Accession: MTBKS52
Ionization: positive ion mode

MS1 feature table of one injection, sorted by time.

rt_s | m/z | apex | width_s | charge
309 | 133.099 | 2.2e1 | 2 | -
309 | 393.194 | 4.6e1 | 3 | -
309 | 787.204 | 4.4e1 | 3 | -
309 | 159.965 | 1.3e1 | 6 | -
310 | 793.197 | 2.8e1 | 3 | -
310 | 115.963 | 1.6e1 | 9 | -
310 | 169.973 | 1.3e1 | 9 | -
311 | 594.270 | 4.0e1 | 8 | -
311 | 145.926 | 2.1e1 | 4 | -
311 | 639.190 | 6.1e1 | 5 | -
312 | 128.951 | 5.6e1 | 22 | -
312 | 141.957 | 3.7e1 | 3 | -
313 | 112.015 | 1.6e1 | 10 | -
313 | 139.992 | 1.1e1 | 7 | -
314 | 209.149 | 2.6e1 | 5 | -
315 | 186.953 | 3.8e1 | 11 | -
315 | 401.153 | 3.1e1 | 4 | -
315 | 105.030 | 1.8e1 | 2 | -
315 | 115.968 | 1.6e1 | 6 | -
315 | 263.974 | 2.2e1 | 3 | -
316 | 891.178 | 5.9e1 | 4 | -
316 | 875.194 | 1.9e1 | 3 | -
318 | 898.092 | 1.5e1 | 4 | -
318 | 592.048 | 6.7e1 | 4 | -
318 | 1530.271 | 6.2e1 | 2 | 1
318 | 771.207 | 3.1e1 | 4 | -
318 | 1009.200 | 2.6e1 | 4 | -
318 | 589.081 | 2.4e1 | 3 | -
319 | 495.614 | 4.2e1 | 5 | -
319 | 757.197 | 4.2e1 | 4 | 1
319 | 1041.156 | 2.9e1 | 3 | -
319 | 1284.725 | 1.1e1 | 3 | -
319 | 522.247 | 6.4e1 | 5 | -
320 | 469.035 | 2.4e1 | 8 | -
321 | 115.963 | 1.3e1 | 14 | -
321 | 128.951 | 5.2e1 | 6 | -
321 | 133.100 | 1.1e1 | 3 | -
322 | 195.135 | 4.5e1 | 3 | -
322 | 741.195 | 1.2e1 | 3 | -
323 | 111.981 | 1.7e1 | 5 | -
323 | 110.019 | 1.3e1 | 5 | -
324 | 835.253 | 3.7e1 | 4 | -
324 | 145.931 | 1.4e1 | 8 | -
324 | 112.958 | 2.0e1 | 6 | -
325 | 141.958 | 3.3e1 | 11 | -
325 | 771.220 | 1.6e1 | 4 | -
325 | 171.983 | 1.1e1 | 8 | -
325 | 100.506 | 1.6e1 | 14 | -
326 | 128.947 | 5.3e1 | 4 | -
327 | 742.205 | 1.2e1 | 2 | -
327 | 741.189 | 2.8e1 | 3 | -
327 | 112.012 | 2.3e1 | 12 | -
327 | 465.220 | 1.1e1 | 5 | -
328 | 685.170 | 1.6e1 | 3 | -
329 | 130.965 | 6.0e1 | 35 | -
329 | 186.957 | 5.0e1 | 22 | -
330 | 241.882 | 1.1e1 | 5 | -
330 | 113.962 | 5.4e1 | 18 | -
331 | 495.134 | 5.3e1 | 4 | -
331 | 169.980 | 1.4e1 | 2 | -
331 | 331.080 | 6.1e1 | 4 | -
332 | 771.207 | 5.2e1 | 3 | -
332 | 711.176 | 2.9e1 | 6 | -
332 | 714.191 | 5.0e1 | 2 | -
332 | 141.959 | 3.9e1 | 15 | -
332 | 736.209 | 2.9e1 | 3 | -
332 | 722.216 | 2.1e1 | 3 | -
332 | 692.226 | 2.1e1 | 5 | -
333 | 171.993 | 1.2e1 | 5 | -
334 | 557.160 | 5.3e1 | 4 | -
334 | 715.184 | 3.7e1 | 5 | -
334 | 761.215 | 3.3e1 | 5 | 1
334 | 835.255 | 3.4e1 | 3 | -
334 | 112.016 | 1.8e1 | 5 | -
335 | 595.278 | 2.0e1 | 3 | -
335 | 112.959 | 1.4e1 | 2 | -
336 | 145.933 | 1.9e1 | 9 | -
337 | 110.014 | 1.7e1 | 13 | -
337 | 112.952 | 1.3e1 | 5 | -
338 | 741.223 | 1.7e1 | 5 | -
338 | 114.971 | 1.6e1 | 9 | -
338 | 157.997 | 1.6e1 | 9 | -
340 | 599.299 | 2.5e1 | 3 | -
341 | 100.506 | 1.5e1 | 7 | -
341 | 143.952 | 1.2e1 | 4 | -
342 | 567.164 | 7.3e1 | 4 | -
342 | 659.159 | 5.5e1 | 4 | -
342 | 859.175 | 2.0e1 | 4 | -
343 | 493.122 | 3.5e1 | 6 | -
343 | 114.964 | 1.5e1 | 3 | -
343 | 115.968 | 1.1e1 | 6 | -
343 | 579.123 | 5.3e1 | 5 | -
343 | 110.018 | 1.7e1 | 13 | -
344 | 169.975 | 1.8e1 | 8 | -
345 | 771.204 | 7.3e1 | 5 | 1
346 | 213.151 | 6.8e1 | 3 | -
346 | 111.984 | 2.4e1 | 5 | -
347 | 331.080 | 5.5e1 | 2 | -
347 | 186.954 | 4.4e1 | 27 | -
348 | 271.188 | 5.6e1 | 3 | -
349 | 666.217 | 4.6e1 | 3 | -
349 | 635.274 | 3.4e1 | 3 | -
349 | 595.290 | 2.9e1 | 3 | -
349 | 145.928 | 1.7e1 | 7 | -
349 | 451.240 | 2.5e1 | 3 | -
350 | 429.150 | 1.8e1 | 3 | -
350 | 719.206 | 2.1e1 | 4 | -
350 | 110.016 | 1.9e1 | 17 | -
350 | 114.967 | 1.2e1 | 3 | -
350 | 117.935 | 1.1e1 | 6 | -
351 | 115.962 | 1.7e1 | 3 | -
351 | 141.956 | 5.3e1 | 9 | -
352 | 112.016 | 2.2e1 | 6 | -
352 | 1324.441 | 1.4e1 | 2 | -
353 | 169.978 | 1.7e1 | 4 | -
353 | 115.966 | 1.5e1 | 3 | -
353 | 130.967 | 5.3e1 | 8 | -
353 | 159.964 | 1.3e1 | 10 | -
353 | 827.257 | 1.2e1 | 4 | -
354 | 171.154 | 1.2e1 | 2 | -
354 | 237.957 | 5.7e1 | 4 | -
354 | 329.977 | 4.7e1 | 3 | -
354 | 139.038 | 4.1e1 | 4 | -
355 | 121.025 | 2.0e1 | 4 | -
358 | 143.959 | 1.3e1 | 3 | -
359 | 145.930 | 1.8e1 | 3 | -
359 | 114.967 | 1.5e1 | 3 | -
360 | 258.886 | 1.1e1 | 3 | -
361 | 186.959 | 4.7e1 | 8 | -
361 | 1048.601 | 1.5e1 | 4 | -
362 | 469.104 | 3.4e1 | 4 | -
362 | 154.991 | 1.4e1 | 7 | -
363 | 353.079 | 3.8e1 | 4 | -
364 | 112.017 | 2.0e1 | 6 | -
364 | 1476.163 | 1.1e1 | 5 | -
365 | 659.194 | 5.1e1 | 4 | -
366 | 115.962 | 1.8e1 | 8 | -
368 | 159.964 | 1.4e1 | 10 | -
369 | 158.007 | 1.7e1 | 4 | -
369 | 691.240 | 1.4e1 | 4 | -
370 | 156.964 | 1.2e1 | 5 | -
370 | 186.954 | 4.9e1 | 17 | -
371 | 171.991 | 1.8e1 | 8 | -
373 | 111.980 | 2.1e1 | 6 | -
373 | 145.927 | 1.7e1 | 10 | -
373 | 558.156 | 1.4e1 | 4 | -
374 | 557.165 | 5.1e1 | 3 | -
374 | 342.314 | 3.3e1 | 4 | -
374 | 659.187 | 1.8e1 | 3 | -
374 | 128.952 | 5.7e1 | 8 | -
374 | 557.157 | 5.0e1 | 4 | -
375 | 258.887 | 1.1e1 | 9 | -
377 | 115.964 | 2.0e1 | 24 | -
377 | 689.195 | 6.9e1 | 4 | 1
378 | 179.144 | 4.3e1 | 3 | -
379 | 197.150 | 1.5e1 | 4 | -
380 | 399.196 | 6.7e1 | 4 | -
380 | 161.130 | 3.0e1 | 3 | -
380 | 481.311 | 3.8e1 | 5 | 1
380 | 301.251 | 3.5e1 | 3 | -
380 | 613.146 | 3.0e1 | 3 | -
381 | 157.996 | 1.4e1 | 4 | -
381 | 714.293 | 2.2e1 | 4 | -
381 | 169.971 | 1.7e1 | 4 | -
383 | 112.015 | 3.0e1 | 23 | -
383 | 145.932 | 2.1e1 | 7 | -
384 | 128.950 | 6.8e1 | 62 | -
384 | 810.266 | 6.2e1 | 3 | -
384 | 817.184 | 3.5e1 | 4 | -
384 | 177.053 | 3.3e1 | 4 | -
384 | 100.507 | 1.6e1 | 7 | -
385 | 556.149 | 3.8e1 | 3 | -
385 | 832.136 | 2.7e1 | 3 | -
385 | 255.208 | 1.3e1 | 3 | -
385 | 874.167 | 5.4e1 | 2 | -
387 | 195.137 | 1.7e1 | 5 | -
389 | 156.970 | 2.0e1 | 4 | -
389 | 112.956 | 1.8e1 | 3 | -
390 | 111.982 | 3.5e1 | 20 | -
392 | 186.957 | 5.6e1 | 16 | -
392 | 139.990 | 1.7e1 | 5 | -
392 | 100.503 | 1.7e1 | 4 | -
392 | 157.998 | 1.7e1 | 5 | -
394 | 141.959 | 4.2e1 | 12 | -
394 | 699.178 | 1.6e1 | 3 | -
394 | 111.517 | 1.2e1 | 4 | -
395 | 145.930 | 1.6e1 | 3 | -
395 | 100.507 | 1.8e1 | 7 | -
395 | 171.992 | 1.7e1 | 9 | -
395 | 158.006 | 1.7e1 | 5 | -
397 | 171.987 | 1.7e1 | 6 | -
398 | 315.236 | 2.7e1 | 2 | -
398 | 143.956 | 1.5e1 | 3 | -
398 | 141.962 | 4.0e1 | 4 | -
400 | 186.953 | 5.3e1 | 10 | -
402 | 115.965 | 2.2e1 | 7 | -
402 | 156.959 | 1.1e1 | 4 | -
403 | 141.954 | 3.7e1 | 4 | -
403 | 110.016 | 2.4e1 | 33 | -
403 | 143.963 | 1.7e1 | 3 | -
403 | 241.880 | 1.3e1 | 5 | -
404 | 128.951 | 6.2e1 | 10 | -
405 | 169.974 | 1.7e1 | 6 | -
406 | 186.955 | 5.5e1 | 3 | -
407 | 100.508 | 2.1e1 | 27 | -
408 | 115.963 | 2.4e1 | 6 | -
408 | 158.000 | 1.3e1 | 4 | -
409 | 139.986 | 1.7e1 | 2 | -
409 | 114.968 | 1.4e1 | 13 | -
411 | 111.981 | 2.3e1 | 8 | -
411 | 143.962 | 1.1e1 | 4 | -
413 | 111.017 | 7.2e1 | 73 | -
414 | 114.969 | 1.7e1 | 12 | -
414 | 156.964 | 1.4e1 | 5 | -
416 | 112.958 | 1.7e1 | 2 | -
417 | 114.973 | 1.9e1 | 4 | -
418 | 128.950 | 6.9e1 | 17 | -
419 | 112.015 | 3.4e1 | 23 | -
420 | 599.292 | 2.8e1 | 6 | -
420 | 158.000 | 2.3e1 | 9 | -
421 | 186.956 | 5.6e1 | 16 | -
421 | 497.141 | 4.6e1 | 5 | -
421 | 112.951 | 1.5e1 | 6 | -
422 | 130.005 | 1.2e1 | 4 | -
423 | 139.985 | 1.4e1 | 4 | -
424 | 141.958 | 5.0e1 | 42 | -
425 | 330.067 | 2.7e1 | 3 | -
425 | 139.993 | 1.5e1 | 4 | -
425 | 115.961 | 2.1e1 | 16 | -
427 | 169.985 | 1.7e1 | 6 | -
427 | 154.992 | 1.3e1 | 4 | -
428 | 301.070 | 3.6e1 | 5 | -
428 | 110.017 | 2.5e1 | 23 | -
429 | 307.084 | 2.8e1 | 3 | -
429 | 266.059 | 6.6e1 | 4 | -
429 | 149.131 | 4.9e1 | 5 | -
429 | 213.151 | 2.7e1 | 5 | -
429 | 177.124 | 2.2e1 | 3 | -
430 | 713.375 | 5.7e1 | 4 | -
430 | 679.429 | 5.5e1 | 4 | 1
430 | 692.351 | 1.6e1 | 3 | -
430 | 133.098 | 1.4e1 | 3 | -
431 | 360.277 | 4.8e1 | 3 | -
431 | 186.960 | 4.0e1 | 4 | -
431 | 267.062 | 3.3e1 | 7 | -
431 | 235.165 | 1.9e1 | 4 | -
431 | 100.505 | 1.6e1 | 6 | -
432 | 497.142 | 3.9e1 | 3 | 1
433 | 297.210 | 1.7e1 | 4 | -
433 | 143.954 | 1.4e1 | 8 | -
434 | 114.969 | 1.6e1 | 5 | -
435 | 112.013 | 3.4e1 | 13 | -
435 | 117.933 | 1.5e1 | 4 | -
436 | 145.927 | 1.6e1 | 4 | -
436 | 112.960 | 1.4e1 | 7 | -
437 | 241.880 | 1.5e1 | 11 | -
439 | 186.956 | 5.6e1 | 14 | -
439 | 115.964 | 2.3e1 | 10 | -
439 | 156.962 | 1.3e1 | 3 | -
440 | 145.932 | 1.7e1 | 4 | -
440 | 143.953 | 1.6e1 | 6 | -
442 | 114.965 | 1.2e1 | 7 | -
442 | 156.972 | 1.3e1 | 4 | -
444 | 100.510 | 1.9e1 | 12 | -
445 | 169.974 | 2.0e1 | 5 | -
445 | 159.964 | 1.4e1 | 5 | -
445 | 142.959 | 1.2e1 | 4 | -
446 | 169.978 | 2.1e1 | 7 | -
448 | 128.950 | 7.1e1 | 52 | -
448 | 110.015 | 2.3e1 | 4 | -
448 | 143.960 | 2.3e1 | 10 | -
448 | 112.958 | 2.1e1 | 7 | -
448 | 110.018 | 3.0e1 | 14 | -
450 | 241.884 | 1.9e1 | 5 | -
450 | 258.886 | 2.0e1 | 4 | -
451 | 323.081 | 3.9e1 | 6 | -
451 | 283.059 | 2.2e1 | 4 | -
451 | 145.929 | 1.5e1 | 4 | -
451 | 165.125 | 5.2e1 | 7 | -
451 | 147.113 | 4.9e1 | 5 | -
452 | 238.066 | 2.5e1 | 6 | -
452 | 157.999 | 1.4e1 | 3 | -
452 | 285.058 | 1.6e1 | 3 | -
452 | 139.983 | 1.5e1 | 4 | -
454 | 612.298 | 3.3e1 | 4 | -
454 | 613.291 | 2.3e1 | 4 | -
454 | 135.113 | 2.3e1 | 4 | -
454 | 283.065 | 1.8e1 | 2 | -
454 | 157.085 | 1.1e1 | 7 | -
455 | 177.125 | 3.6e1 | 7 | -
455 | 507.364 | 3.1e1 | 5 | -
455 | 308.086 | 2.4e1 | 7 | -
455 | 376.306 | 2.1e1 | 5 | -
455 | 683.463 | 7.2e1 | 3 | -
455 | 719.410 | 3.6e1 | 6 | -
455 | 851.543 | 2.1e1 | 4 | -
455 | 386.175 | 1.6e1 | 8 | -
455 | 143.953 | 1.2e1 | 5 | -
456 | 717.404 | 7.5e1 | 6 | -
456 | 159.114 | 4.2e1 | 7 | -
456 | 267.065 | 3.8e1 | 7 | -
456 | 712.402 | 2.6e1 | 4 | -
456 | 426.171 | 2.0e1 | 4 | -
456 | 133.099 | 2.0e1 | 3 | -
456 | 1097.518 | 1.4e1 | 4 | -
457 | 481.315 | 2.4e1 | 4 | -
457 | 167.137 | 2.2e1 | 4 | -
457 | 482.326 | 1.4e1 | 4 | -
457 | 593.250 | 1.3e1 | 5 | -
458 | 186.954 | 4.3e1 | 8 | -
458 | 367.149 | 2.6e1 | 3 | -
458 | 376.297 | 1.9e1 | 7 | -
458 | 309.170 | 2.5e1 | 3 | -
459 | 110.017 | 1.8e1 | 7 | -
459 | 167.144 | 1.6e1 | 8 | -
460 | 115.965 | 2.1e1 | 10 | -
460 | 137.131 | 4.6e1 | 6 | -
461 | 135.115 | 4.8e1 | 4 | -
461 | 273.080 | 3.8e1 | 4 | -
461 | 119.083 | 3.7e1 | 6 | -
461 | 749.306 | 3.3e1 | 3 | 1
461 | 453.285 | 3.0e1 | 4 | -
462 | 268.073 | 4.3e1 | 4 | -
462 | 487.233 | 3.0e1 | 6 | -
462 | 480.229 | 2.8e1 | 6 | -
462 | 538.156 | 2.0e1 | 7 | -
462 | 227.124 | 5.5e1 | 4 | -
463 | 268.077 | 3.9e1 | 4 | -
463 | 100.508 | 2.5e1 | 9 | -
463 | 123.080 | 1.9e1 | 6 | -
463 | 272.091 | 1.8e1 | 3 | -
463 | 297.090 | 1.4e1 | 6 | -
464 | 159.964 | 1.9e1 | 5 | -
464 | 156.966 | 1.4e1 | 10 | -
465 | 180.147 | 4.8e1 | 2 | -
465 | 111.983 | 1.6e1 | 3 | -
466 | 186.959 | 4.8e1 | 5 | -
467 | 112.016 | 3.2e1 | 6 | -
467 | 114.967 | 1.3e1 | 4 | -
468 | 157.998 | 1.9e1 | 13 | -
469 | 186.956 | 6.1e1 | 19 | -
469 | 112.959 | 1.8e1 | 4 | -
473 | 184.977 | 1.5e1 | 6 | -
473 | 115.963 | 2.0e1 | 11 | -
473 | 126.957 | 1.4e1 | 3 | -
474 | 524.264 | 1.6e1 | 3 | -
475 | 566.295 | 2.1e1 | 7 | -
475 | 111.981 | 2.5e1 | 8 | -
476 | 532.290 | 1.5e1 | 5 | -
476 | 301.247 | 4.7e1 | 5 | -
476 | 141.956 | 4.3e1 | 9 | -
476 | 568.319 | 4.2e1 | 6 | -
476 | 257.226 | 2.8e1 | 5 | -
476 | 641.235 | 1.6e1 | 5 | -
476 | 680.259 | 1.3e1 | 4 | -
477 | 607.308 | 5.7e1 | 6 | -
477 | 283.240 | 2.2e1 | 3 | -
477 | 636.227 | 1.5e1 | 4 | -
477 | 258.880 | 1.4e1 | 5 | -
478 | 140.992 | 1.1e1 | 10 | -
478 | 639.227 | 3.7e1 | 5 | -
478 | 110.018 | 2.1e1 | 9 | -
478 | 143.961 | 1.7e1 | 12 | -
479 | 156.962 | 1.2e1 | 4 | -
479 | 114.967 | 2.0e1 | 7 | -
480 | 128.950 | 7.1e1 | 11 | -
480 | 145.926 | 1.4e1 | 6 | -
481 | 111.516 | 1.7e1 | 4 | -
483 | 110.016 | 2.5e1 | 17 | -
483 | 115.962 | 2.3e1 | 5 | -
483 | 139.983 | 1.8e1 | 9 | -
483 | 126.960 | 1.2e1 | 5 | -
484 | 158.002 | 1.7e1 | 5 | -
485 | 114.971 | 1.4e1 | 5 | -
487 | 143.956 | 1.6e1 | 10 | -
488 | 156.966 | 2.1e1 | 9 | -
488 | 112.958 | 2.7e1 | 4 | -
489 | 149.019 | 1.2e1 | 6 | -
490 | 303.884 | 1.2e1 | 13 | -
491 | 186.954 | 6.1e1 | 4 | -
491 | 111.980 | 3.1e1 | 20 | -
491 | 100.507 | 2.8e1 | 35 | 1
492 | 258.887 | 1.6e1 | 4 | -
493 | 139.982 | 2.5e1 | 3 | -
494 | 186.956 | 6.4e1 | 20 | -
494 | 112.958 | 2.2e1 | 6 | -
495 | 113.961 | 5.7e1 | 11 | -
495 | 141.958 | 4.0e1 | 6 | -
495 | 157.999 | 1.9e1 | 12 | -
495 | 171.993 | 1.5e1 | 9 | -
496 | 143.955 | 1.8e1 | 3 | -
496 | 140.994 | 1.2e1 | 6 | -
497 | 115.964 | 2.9e1 | 21 | -
497 | 241.885 | 2.3e1 | 9 | -
497 | 139.987 | 1.7e1 | 6 | -
497 | 114.974 | 1.4e1 | 4 | -
497 | 156.980 | 1.5e1 | 4 | -
498 | 128.951 | 6.6e1 | 20 | -
500 | 228.195 | 2.6e1 | 9 | -
501 | 112.515 | 1.1e1 | 5 | -
